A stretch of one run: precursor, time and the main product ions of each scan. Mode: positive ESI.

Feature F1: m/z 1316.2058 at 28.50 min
-----
986.0554 45
1155.5311 49
1182.9811 68
1183.8953 116
1225.8950 58
1227.0581 61
1254.3770 55
1297.9698 999
1298.9625 732
-----

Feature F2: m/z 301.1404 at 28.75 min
-----
129.0605 253
166.9310 211
230.9288 208
241.1704 304
245.0941 874
255.2638 228
257.0293 374
259.3114 248
282.1739 340
283.2062 999
-----

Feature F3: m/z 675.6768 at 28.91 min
-----
305.1816 809
306.1897 999
307.2753 330
370.3416 41
657.6271 85
-----

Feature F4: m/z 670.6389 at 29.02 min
-----
301.1339 90
303.2208 999
369.2910 352
370.2503 595
371.3132 445
555.4275 195
635.2742 78
652.6277 318
653.5618 215
665.7487 58
-----

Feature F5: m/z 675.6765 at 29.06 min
-----
305.2463 727
306.2596 999
307.3375 340
370.4558 46
657.6840 73
-----

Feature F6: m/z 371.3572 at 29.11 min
-----
162.0795 547
204.1907 506
234.2058 682
244.1663 999
245.2306 726
258.1678 566
259.1840 656
260.2262 579
288.2774 511
289.2389 765
-----

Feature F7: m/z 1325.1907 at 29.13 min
-----
674.6353 277
1062.6653 144
1095.1475 135
1139.1210 158
1236.3909 140
1252.4796 137
1268.9697 138
1295.3477 631
1308.2413 267
1325.1875 999
-----

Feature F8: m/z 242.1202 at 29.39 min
-----
169.0960 102
181.1694 62
181.9765 999
183.0472 90
184.0654 46
195.9966 52
200.1062 48
223.2647 45
224.0930 262
225.2278 142
-----

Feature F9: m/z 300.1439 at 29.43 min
-----
98.0991 145
126.1468 139
152.0854 84
195.1933 85
200.0330 114
240.0981 144
242.2686 89
268.2003 278
282.3300 999
283.2495 943
-----

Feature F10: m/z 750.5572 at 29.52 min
-----
615.2373 172
662.3083 180
663.5076 292
690.3669 420
691.6367 211
692.4404 331
714.2622 187
715.6717 208
732.4022 999
733.5915 261
-----

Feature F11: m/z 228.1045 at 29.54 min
-----
168.0567 986
169.0905 241
170.0002 648
182.1416 295
186.0813 420
187.0189 999
188.0630 202
192.2174 240
210.1229 670
211.1128 776
-----

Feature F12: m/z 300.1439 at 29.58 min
-----
186.2092 197
210.1859 389
225.2642 225
236.9636 295
245.1325 171
254.2319 193
255.2341 196
258.2860 335
282.1888 758
283.1487 999
-----

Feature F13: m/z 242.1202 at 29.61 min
-----
98.0361 110
168.8681 59
181.9285 999
182.9459 160
196.0778 53
199.9383 64
223.1229 51
224.1250 233
225.0968 81
-----

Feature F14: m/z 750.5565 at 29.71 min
-----
614.2185 353
663.4163 366
665.4793 313
690.4655 406
692.4486 616
714.3099 306
715.4833 291
731.5908 260
732.5238 999
733.4401 534
-----

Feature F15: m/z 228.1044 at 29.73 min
-----
155.0874 135
168.0289 954
170.0665 605
186.0549 290
186.9691 999
187.8557 134
191.0982 175
192.0843 349
210.1495 758
211.0882 490
-----

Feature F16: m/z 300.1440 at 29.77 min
-----
114.1054 138
209.0789 154
212.8904 119
219.2709 128
239.9603 369
264.2414 117
272.3350 138
282.0806 553
283.2777 999
300.1483 192
-----

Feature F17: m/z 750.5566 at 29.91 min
-----
614.0121 477
663.3445 472
690.3948 744
691.4825 238
692.4304 521
704.3862 257
708.3049 231
715.0900 307
731.4930 249
732.4595 999
-----

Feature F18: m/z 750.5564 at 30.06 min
-----
551.8821 276
614.1185 260
615.0270 234
632.3409 247
663.4641 344
690.2758 278
691.3761 413
692.4433 647
732.5645 999
733.6855 305
-----

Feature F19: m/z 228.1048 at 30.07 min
-----
100.0406 124
112.0839 97
167.9752 999
169.0837 270
169.9907 624
186.0000 444
186.9497 685
193.1738 197
210.0541 850
211.1093 612
-----

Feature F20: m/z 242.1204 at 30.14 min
-----
140.0650 42
181.9840 999
182.9731 102
184.0115 75
200.0362 65
224.0818 243
225.2216 74
-----

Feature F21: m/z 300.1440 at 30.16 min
-----
112.9493 202
121.1598 167
167.0244 292
224.1977 426
229.9196 195
238.9109 163
258.1812 212
271.7607 235
282.1518 999
283.1243 267
-----

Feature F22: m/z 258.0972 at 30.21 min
-----
128.0092 171
185.1660 126
190.9554 87
198.0382 70
198.9427 169
199.9838 85
223.1096 92
239.2145 74
240.1790 632
241.1942 999
-----

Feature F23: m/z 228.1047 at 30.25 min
-----
82.8792 118
167.9667 999
169.0285 215
169.9788 508
182.1468 166
185.9996 119
186.9183 589
192.1272 231
210.1255 470
211.1028 437
-----

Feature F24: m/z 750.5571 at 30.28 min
-----
662.5632 266
663.3914 377
690.2850 389
691.7347 307
692.4413 654
704.8037 225
714.4588 225
731.8712 257
732.5388 999
733.4824 435
-----

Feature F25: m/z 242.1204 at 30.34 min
-----
98.0406 56
169.1630 71
182.0355 999
183.0961 127
184.1121 67
200.0638 88
206.1180 45
224.0417 194
225.0704 96
-----

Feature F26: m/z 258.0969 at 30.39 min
-----
170.1271 116
197.7704 123
199.1023 188
213.0862 115
215.1823 113
216.1628 227
217.9715 108
222.1488 183
240.3034 818
241.0927 999
-----

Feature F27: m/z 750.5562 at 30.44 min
-----
371.2141 271
614.2643 808
663.3405 630
665.5927 347
690.3483 676
692.3889 788
715.5118 411
727.7692 248
732.5441 999
733.4883 562
-----

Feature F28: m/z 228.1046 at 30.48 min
-----
165.1004 65
167.9602 999
169.1072 121
170.0727 486
185.9169 199
186.9969 667
188.0985 172
192.1737 314
210.1696 511
211.1059 602
-----

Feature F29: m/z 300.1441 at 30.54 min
-----
117.0520 133
122.9447 169
137.1642 514
168.0695 117
212.0887 100
240.1681 157
257.2818 323
258.1698 576
282.1159 999
283.2094 618
-----

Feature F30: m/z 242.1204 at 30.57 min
-----
137.0315 46
169.0560 130
181.9805 999
182.9688 83
184.2046 45
199.9280 63
207.2592 45
224.1732 155
225.1603 78
-----

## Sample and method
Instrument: LTQ Velos ETD
Sample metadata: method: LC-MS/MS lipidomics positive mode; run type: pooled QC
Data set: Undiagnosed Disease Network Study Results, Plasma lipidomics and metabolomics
